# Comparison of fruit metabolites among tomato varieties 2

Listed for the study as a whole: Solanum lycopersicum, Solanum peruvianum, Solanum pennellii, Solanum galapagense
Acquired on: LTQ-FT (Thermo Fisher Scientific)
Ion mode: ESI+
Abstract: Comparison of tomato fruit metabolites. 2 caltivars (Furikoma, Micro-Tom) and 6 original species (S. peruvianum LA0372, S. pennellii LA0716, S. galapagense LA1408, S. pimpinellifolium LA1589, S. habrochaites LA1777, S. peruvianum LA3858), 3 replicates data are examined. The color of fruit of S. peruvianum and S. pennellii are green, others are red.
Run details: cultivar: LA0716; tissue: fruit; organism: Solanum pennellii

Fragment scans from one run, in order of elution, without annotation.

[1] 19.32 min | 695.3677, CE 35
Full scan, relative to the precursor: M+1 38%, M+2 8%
220.176, 2 | 221.258, 7 | 222.189, 79 | 293.176, 100 | 294.281, 6 | 295.301, 2 | 456.307, 3 | 457.307, 29 | 474.295, 44 | 513.401, 13 | 514.308, 2 | 531.294, 48 | 532.343, 11 | 533.386, 12 | 677.341, 15 | 678.415, 44

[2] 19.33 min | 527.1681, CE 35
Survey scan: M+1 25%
155.126, 3 | 173.052, 46 | 174.104, 27 | 306.179, 30 | 317.100, 28 | 318.246, 8 | 335.091, 87 | 353.041, 4 | 498.259, 3 | 509.174, 100

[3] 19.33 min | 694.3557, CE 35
220.249, 8 | 222.189, 34 | 223.186, 11 | 291.166, 7 | 292.317, 6 | 293.222, 84 | 294.233, 51 | 310.243, 3 | 455.337, 4 | 456.305, 10 | 457.437, 6 | 458.304, 3 | 472.299, 6 | 473.367, 9 | 474.329, 7 | 475.434, 2 | 512.341, 6 | 513.346, 9 | 514.413, 16 | 529.447, 7 | 530.311, 13 | 531.292, 43 | 532.320, 100 | 623.356, 5 | 676.343, 10 | 677.353, 25 | 678.374, 8

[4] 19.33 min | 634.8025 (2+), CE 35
221.126, 11 | 343.134, 9 | 395.476, 9 | 396.589, 9 | 397.289, 20 | 399.344, 7 | 415.170, 11 | 423.288, 10 | 436.292, 12 | 445.974, 9 | 457.026, 9 | 463.856, 10 | 470.309, 14 | 471.368, 16 | 472.354, 19 | 473.379, 13 | 474.313, 15 | 481.290, 29 | 482.220, 7 | 486.288, 9 | 506.004, 10 | 531.205, 12 | 532.303, 10 | 545.327, 19 | 546.228, 13 | 559.281, 59 | 560.367, 9 | 563.102, 8 | 564.247, 31 | 574.293, 13 | 585.140, 8 | 602.799, 15 | 603.436, 12 | 616.262, 62 | 617.279, 100 | 618.257, 19

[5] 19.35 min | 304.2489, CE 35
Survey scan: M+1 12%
224.324, 4 | 268.205, 2 | 286.274, 100

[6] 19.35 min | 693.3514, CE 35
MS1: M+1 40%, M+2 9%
220.235, 10 | 221.233, 5 | 222.254, 27 | 291.223, 13 | 293.340, 86 | 310.189, 4 | 384.237, 2 | 455.386, 11 | 457.310, 4 | 458.359, 3 | 472.313, 11 | 474.273, 4 | 511.290, 11 | 513.281, 14 | 529.367, 26 | 531.349, 100 | 532.458, 2 | 622.396, 19 | 675.329, 9 | 676.382, 26 | 677.498, 2

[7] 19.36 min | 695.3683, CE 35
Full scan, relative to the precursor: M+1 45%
221.145, 8 | 222.130, 83 | 236.129, 4 | 293.211, 100 | 294.259, 4 | 457.313, 31 | 474.224, 50 | 512.696, 7 | 513.453, 16 | 514.356, 3 | 531.320, 47 | 532.402, 7 | 533.404, 8 | 624.374, 3 | 677.440, 18 | 678.426, 42 | 679.385, 3

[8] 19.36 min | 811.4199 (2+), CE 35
665.803, 3 | 666.476, 11 | 680.244, 43 | 680.929, 12 | 722.296, 2 | 723.076, 10 | 727.809, 3 | 728.628, 3 | 736.796, 100 | 737.458, 31 | 788.506, 18 | 793.284, 6 | 794.024, 7 | 801.976, 4 | 994.799, 3 | 995.574, 3 | 1065.529, 5 | 1066.456, 7 | 1067.405, 2 | 1164.525, 8 | 1165.545, 17 | 1166.507, 7 | 1221.453, 3 | 1222.467, 7 | 1223.575, 3

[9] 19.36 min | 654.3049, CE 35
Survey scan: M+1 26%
222.141, 22 | 251.055, 4 | 351.276, 2 | 384.270, 2 | 402.169, 42 | 416.238, 6 | 433.254, 12 | 473.235, 100 | 474.265, 37 | 490.269, 3 | 636.305, 21 | 637.316, 24

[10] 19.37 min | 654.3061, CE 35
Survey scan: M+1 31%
222.105, 21 | 251.216, 4 | 265.216, 2 | 402.193, 47 | 416.190, 6 | 433.250, 13 | 473.207, 100 | 474.364, 32 | 636.252, 27 | 637.221, 22

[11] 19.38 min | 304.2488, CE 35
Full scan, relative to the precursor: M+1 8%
224.348, 4 | 268.358, 3 | 286.269, 100

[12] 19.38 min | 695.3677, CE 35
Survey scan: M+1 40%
221.143, 9 | 222.154, 76 | 223.139, 2 | 236.157, 5 | 293.292, 100 | 294.278, 4 | 295.331, 2 | 457.194, 32 | 474.308, 51 | 475.317, 3 | 512.673, 3 | 513.338, 18 | 514.417, 2 | 529.665, 3 | 530.506, 6 | 531.361, 54 | 532.372, 6 | 533.463, 2 | 623.485, 4 | 624.421, 7 | 677.395, 19 | 678.345, 38

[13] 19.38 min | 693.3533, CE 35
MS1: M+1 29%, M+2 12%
220.152, 7 | 221.252, 5 | 222.146, 22 | 291.257, 8 | 293.200, 62 | 383.179, 7 | 384.160, 4 | 402.254, 2 | 440.349, 6 | 441.228, 12 | 454.178, 3 | 455.307, 11 | 457.368, 4 | 458.281, 14 | 472.270, 7 | 474.377, 2 | 511.290, 36 | 512.325, 4 | 513.320, 10 | 529.345, 100 | 530.503, 7 | 531.441, 66 | 622.296, 88 | 623.323, 12 | 675.345, 13 | 676.290, 48 | 677.333, 3

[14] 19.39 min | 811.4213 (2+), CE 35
308.225, 2 | 666.226, 10 | 667.024, 4 | 671.908, 2 | 680.417, 58 | 681.463, 4 | 722.485, 3 | 723.095, 11 | 728.259, 5 | 736.384, 11 | 736.999, 100 | 737.922, 9 | 788.275, 14 | 789.000, 6 | 793.569, 9 | 801.835, 4 | 995.460, 2 | 1065.411, 3 | 1066.481, 7 | 1164.563, 10 | 1165.547, 18 | 1166.483, 6 | 1222.474, 8 | 1223.641, 3 | 1359.681, 2

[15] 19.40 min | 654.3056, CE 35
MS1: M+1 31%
221.167, 2 | 222.128, 22 | 236.072, 2 | 251.151, 3 | 265.245, 3 | 337.138, 3 | 402.167, 51 | 416.223, 6 | 433.349, 12 | 473.235, 100 | 474.311, 28 | 636.298, 29 | 637.290, 24

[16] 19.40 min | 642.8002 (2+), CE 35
195.193, 12 | 260.239, 23 | 284.190, 35 | 342.516, 13 | 359.330, 16 | 383.149, 44 | 397.174, 38 | 398.314, 16 | 399.104, 9 | 429.261, 19 | 430.311, 68 | 431.206, 12 | 448.401, 10 | 449.257, 19 | 450.241, 12 | 451.061, 10 | 468.293, 42 | 469.226, 13 | 478.109, 17 | 480.112, 20 | 481.262, 13 | 496.233, 85 | 497.203, 14 | 512.691, 9 | 548.115, 12 | 566.992, 13 | 598.148, 13 | 607.565, 16 | 610.271, 21 | 614.284, 52 | 615.225, 22 | 624.274, 84 | 625.269, 100 | 670.833, 13 | 719.709, 12 | 799.182, 13

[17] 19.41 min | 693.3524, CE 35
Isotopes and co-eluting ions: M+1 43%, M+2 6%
220.231, 5 | 221.220, 4 | 222.224, 19 | 291.259, 6 | 293.214, 46 | 310.171, 3 | 383.334, 7 | 384.293, 4 | 440.238, 8 | 441.208, 10 | 454.478, 5 | 455.385, 8 | 458.298, 11 | 459.235, 2 | 472.325, 8 | 511.298, 41 | 512.277, 7 | 513.340, 6 | 529.317, 100 | 530.327, 4 | 531.323, 41 | 557.430, 2 | 594.430, 3 | 604.454, 3 | 618.273, 5 | 622.294, 95 | 623.316, 9 | 675.322, 21 | 676.304, 48 | 677.311, 5

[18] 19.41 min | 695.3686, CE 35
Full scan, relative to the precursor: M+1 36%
222.114, 74 | 223.027, 4 | 236.206, 5 | 293.222, 100 | 294.367, 4 | 457.188, 31 | 473.757, 4 | 474.389, 48 | 512.481, 5 | 513.333, 18 | 530.376, 6 | 531.314, 57 | 532.341, 5 | 533.367, 7 | 623.205, 5 | 624.279, 14 | 677.351, 25 | 678.349, 51 | 679.295, 3

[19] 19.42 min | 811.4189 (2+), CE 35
308.258, 3 | 456.213, 2 | 555.326, 2 | 666.242, 16 | 666.895, 4 | 671.331, 4 | 679.836, 12 | 680.537, 62 | 722.985, 22 | 727.745, 3 | 728.512, 5 | 736.739, 100 | 737.424, 45 | 764.613, 2 | 788.347, 17 | 789.106, 9 | 793.530, 6 | 794.169, 8 | 802.046, 3 | 994.427, 2 | 995.460, 4 | 1065.422, 5 | 1066.432, 7 | 1164.655, 11 | 1165.547, 21 | 1166.609, 8 | 1221.629, 2 | 1222.556, 9 | 1223.537, 3

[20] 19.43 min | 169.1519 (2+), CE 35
67.136, 11 | 73.240, 4 | 81.158, 18 | 84.282, 2 | 85.212, 4 | 85.990, 2 | 96.170, 6 | 96.918, 8 | 99.270, 4 | 104.966, 10 | 107.095, 6 | 109.192, 48 | 111.355, 3 | 112.520, 5 | 123.166, 100 | 125.192, 17 | 126.253, 6 | 127.126, 5 | 128.068, 48 | 133.213, 15 | 137.120, 55 | 141.252, 20 | 142.395, 6 | 148.795, 5 | 151.116, 87 | 152.171, 25 | 154.272, 10 | 160.725, 32 | 206.411, 3 | 295.988, 23

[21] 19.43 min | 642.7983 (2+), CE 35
260.152, 12 | 284.032, 18 | 355.149, 19 | 359.073, 7 | 383.146, 42 | 396.974, 17 | 398.046, 15 | 413.764, 12 | 414.429, 8 | 429.219, 29 | 430.179, 29 | 431.262, 13 | 449.298, 6 | 462.253, 6 | 467.591, 8 | 468.271, 19 | 472.407, 5 | 479.323, 8 | 496.236, 100 | 511.978, 10 | 513.292, 7 | 546.692, 6 | 552.494, 6 | 567.327, 12 | 598.183, 10 | 607.451, 8 | 610.268, 20 | 611.394, 6 | 614.335, 45 | 615.220, 18 | 624.178, 42 | 625.325, 63 | 628.628, 6 | 802.574, 9 | 827.293, 11 | 856.459, 6

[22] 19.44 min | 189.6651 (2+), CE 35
105.223, 2 | 115.093, 3 | 119.128, 4 | 129.164, 4 | 133.065, 2 | 143.230, 10 | 144.496, 3 | 145.129, 10 | 146.477, 5 | 147.212, 30 | 148.121, 4 | 156.129, 4 | 159.167, 11 | 160.265, 3 | 161.133, 8 | 171.110, 100 | 172.176, 9 | 173.149, 2 | 174.091, 2

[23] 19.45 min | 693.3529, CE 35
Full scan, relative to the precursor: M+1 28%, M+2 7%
220.279, 7 | 221.186, 3 | 222.150, 24 | 291.229, 10 | 292.098, 2 | 293.184, 58 | 383.299, 5 | 413.310, 2 | 440.349, 5 | 441.301, 8 | 454.536, 3 | 455.281, 7 | 458.180, 10 | 472.339, 14 | 474.220, 3 | 511.347, 34 | 512.414, 3 | 513.355, 4 | 529.321, 100 | 530.380, 4 | 531.333, 54 | 557.243, 3 | 618.362, 5 | 622.298, 85 | 623.249, 7 | 675.306, 15 | 676.301, 41 | 677.324, 3

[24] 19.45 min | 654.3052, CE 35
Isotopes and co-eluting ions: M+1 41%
222.217, 23 | 236.278, 3 | 251.235, 4 | 265.250, 2 | 384.233, 2 | 402.189, 58 | 415.682, 2 | 416.343, 4 | 433.224, 10 | 473.214, 100 | 474.355, 25 | 593.424, 3 | 594.357, 4 | 623.725, 5 | 624.380, 5 | 636.353, 33 | 637.283, 21

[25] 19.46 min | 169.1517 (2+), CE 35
56.104, 4 | 67.243, 4 | 81.014, 30 | 84.257, 4 | 86.221, 2 | 95.130, 9 | 109.119, 48 | 111.228, 3 | 112.052, 4 | 112.868, 3 | 123.123, 94 | 124.010, 10 | 125.065, 11 | 127.212, 6 | 128.068, 3 | 133.250, 8 | 137.043, 31 | 141.106, 35 | 146.004, 17 | 151.078, 100 | 152.926, 3 | 160.079, 6 | 161.144, 29

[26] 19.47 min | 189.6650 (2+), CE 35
86.076, 4 | 105.294, 4 | 119.190, 7 | 129.210, 2 | 133.215, 7 | 134.272, 2 | 142.011, 3 | 143.000, 13 | 145.202, 10 | 147.192, 41 | 148.234, 8 | 149.074, 3 | 156.154, 3 | 159.244, 13 | 160.269, 2 | 161.228, 21 | 162.129, 4 | 171.199, 100 | 172.275, 12 | 174.259, 5

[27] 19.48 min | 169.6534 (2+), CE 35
58.024, 4 | 67.197, 4 | 72.056, 7 | 81.150, 22 | 93.092, 2 | 97.062, 3 | 99.029, 10 | 106.920, 7 | 108.991, 25 | 110.064, 6 | 111.050, 10 | 113.245, 4 | 123.222, 76 | 126.228, 3 | 127.128, 9 | 128.676, 5 | 129.396, 3 | 133.218, 11 | 137.121, 10 | 138.215, 2 | 138.917, 3 | 139.797, 3 | 141.046, 8 | 142.023, 14 | 143.183, 29 | 146.792, 6 | 148.718, 6 | 149.580, 4 | 151.268, 80 | 152.295, 23 | 153.093, 4 | 155.165, 17 | 161.165, 100 | 161.811, 8 | 281.562, 3

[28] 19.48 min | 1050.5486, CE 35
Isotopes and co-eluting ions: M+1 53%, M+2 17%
414.306, 6 | 432.470, 2 | 576.413, 4 | 594.284, 2 | 1032.469, 100

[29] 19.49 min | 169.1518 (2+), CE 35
81.217, 11 | 83.143, 4 | 86.264, 19 | 95.081, 11 | 97.293, 4 | 99.140, 11 | 100.692, 7 | 107.203, 19 | 109.358, 41 | 110.707, 5 | 112.066, 10 | 113.330, 8 | 121.017, 10 | 123.355, 41 | 125.154, 25 | 127.118, 20 | 128.124, 11 | 137.139, 19 | 140.148, 18 | 141.000, 16 | 142.112, 40 | 145.887, 14 | 146.936, 12 | 151.129, 66 | 154.241, 6 | 159.081, 14 | 161.130, 100

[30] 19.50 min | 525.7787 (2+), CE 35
180.184, 3 | 198.321, 3 | 222.245, 23 | 223.149, 3 | 269.095, 3 | 303.401, 3 | 315.472, 4 | 326.445, 3 | 328.382, 11 | 351.529, 23 | 375.976, 4 | 456.248, 16 | 463.370, 5 | 466.834, 7 | 481.211, 4 | 491.085, 2 | 493.286, 2 | 494.149, 3 | 496.662, 2 | 500.261, 13 | 503.605, 7 | 507.217, 100 | 508.273, 16 | 587.383, 2 | 707.303, 5 | 778.927, 4 | 848.858, 7

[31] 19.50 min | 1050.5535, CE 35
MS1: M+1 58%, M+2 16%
414.340, 5 | 432.466, 2 | 576.346, 3 | 1032.541, 100

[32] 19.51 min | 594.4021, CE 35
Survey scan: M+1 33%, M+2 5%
435.341, 4 | 576.456, 100 | 577.371, 9

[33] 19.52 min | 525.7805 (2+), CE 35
222.231, 7 | 223.243, 5 | 269.275, 10 | 281.483, 4 | 287.702, 23 | 305.529, 3 | 311.073, 8 | 329.062, 6 | 330.370, 4 | 343.191, 3 | 351.157, 4 | 359.332, 26 | 363.424, 17 | 397.917, 6 | 417.286, 5 | 423.899, 6 | 433.398, 6 | 460.356, 17 | 465.291, 7 | 476.978, 8 | 507.418, 100 | 508.243, 6 | 572.026, 11 | 659.323, 9 | 727.057, 6 | 941.177, 5

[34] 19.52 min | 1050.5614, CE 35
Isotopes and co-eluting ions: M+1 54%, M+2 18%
414.390, 7 | 432.426, 2 | 576.412, 3 | 1032.442, 100

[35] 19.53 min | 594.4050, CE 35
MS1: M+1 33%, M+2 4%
435.310, 4 | 576.390, 100 | 577.298, 9

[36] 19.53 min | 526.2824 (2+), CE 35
188.056, 7 | 222.171, 16 | 223.375, 4 | 233.157, 11 | 235.366, 8 | 253.370, 9 | 283.984, 7 | 286.157, 9 | 346.351, 8 | 351.289, 5 | 361.254, 4 | 365.254, 5 | 379.198, 13 | 390.124, 16 | 423.112, 11 | 449.224, 3 | 460.842, 11 | 479.942, 11 | 496.338, 5 | 507.396, 100 | 508.406, 19 | 509.448, 8 | 518.395, 29 | 599.341, 8 | 647.284, 11 | 659.342, 17 | 749.393, 17 | 887.530, 6 | 923.333, 13 | 941.036, 3 | 941.716, 8 | 1031.062, 6

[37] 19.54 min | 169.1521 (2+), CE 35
56.996, 3 | 79.124, 2 | 81.226, 12 | 94.788, 5 | 99.220, 9 | 107.212, 2 | 109.172, 35 | 111.156, 12 | 123.151, 18 | 125.174, 13 | 127.206, 22 | 139.206, 18 | 141.082, 44 | 146.562, 13 | 151.127, 100 | 153.035, 3 | 154.342, 8 | 160.299, 28 | 161.179, 6 | 185.126, 3 | 281.334, 9

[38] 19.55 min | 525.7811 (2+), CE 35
223.105, 25 | 238.330, 20 | 247.391, 26 | 253.140, 74 | 313.233, 24 | 351.422, 37 | 361.160, 70 | 362.649, 46 | 364.599, 20 | 424.319, 32 | 437.209, 16 | 451.884, 39 | 462.718, 32 | 467.244, 61 | 471.158, 65 | 477.296, 16 | 479.123, 36 | 481.583, 37 | 487.896, 46 | 489.492, 20 | 493.144, 21 | 498.486, 28 | 507.447, 74 | 508.659, 30 | 510.035, 33 | 514.690, 87 | 516.848, 100 | 578.322, 46 | 697.305, 32 | 721.333, 35 | 765.387, 26 | 941.108, 31 | 941.945, 36 | 983.645, 25 | 1023.447, 21 | 1030.391, 18

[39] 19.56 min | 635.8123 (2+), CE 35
190.235, 12 | 221.082, 64 | 222.210, 38 | 255.402, 23 | 293.157, 21 | 384.171, 70 | 397.290, 48 | 398.298, 15 | 399.902, 13 | 414.459, 12 | 415.343, 26 | 423.340, 31 | 424.010, 24 | 472.470, 19 | 474.373, 14 | 489.312, 25 | 521.379, 22 | 536.374, 26 | 545.383, 34 | 554.260, 45 | 555.191, 35 | 564.350, 17 | 571.401, 15 | 575.518, 29 | 576.383, 92 | 590.027, 17 | 603.372, 23 | 604.345, 14 | 610.338, 12 | 614.722, 14 | 617.189, 77 | 618.321, 100 | 619.220, 27 | 702.246, 13 | 798.571, 23 | 842.538, 13

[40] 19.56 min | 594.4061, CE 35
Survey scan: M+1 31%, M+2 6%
435.364, 3 | 576.413, 100 | 577.219, 12
